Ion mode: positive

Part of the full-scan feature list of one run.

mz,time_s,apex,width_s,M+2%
143.966,7,1.4e1,5,-
159.967,9,1.0e1,6,-
139.964,14,1.3e1,4,-
114.975,14,1.2e1,5,-
143.964,15,2.2e1,5,-
135.951,17,1.4e1,10,-
130.969,20,4.4e1,3,-
258.897,21,1.1e1,3,-
142.961,22,1.3e1,5,-
130.971,24,4.4e1,19,-
139.972,24,1.2e1,3,-
163.948,25,9.1e0,3,-
118.945,26,1.1e1,9,-
158.005,27,1.6e1,4,-
130.009,27,1.1e1,4,-
186.962,28,2.9e1,9,-
107.955,29,1.3e1,16,-
241.881,29,1.2e1,7,-
117.938,29,2.7e1,18,-
145.938,29,2.5e1,7,-
142.965,29,1.5e1,6,-
128.955,32,3.9e1,16,-
114.972,32,1.1e1,6,-
186.960,33,2.5e1,4,-
145.934,33,3.0e1,10,-
143.964,34,1.8e1,5,-
135.949,36,1.4e1,5,-
186.963,37,2.2e1,5,-
118.946,37,1.8e1,5,-
158.004,38,1.7e1,8,-
142.967,38,1.6e1,5,-
143.961,39,2.2e1,6,-
159.968,39,1.1e1,5,-
146.169,41,4.5e1,4,-
152.041,42,3.1e1,3,-
499.906,42,3.0e1,3,-
133.002,42,2.7e1,3,-
156.019,42,1.9e1,4,-
587.840,42,1.2e1,4,-
411.926,43,4.8e1,4,-
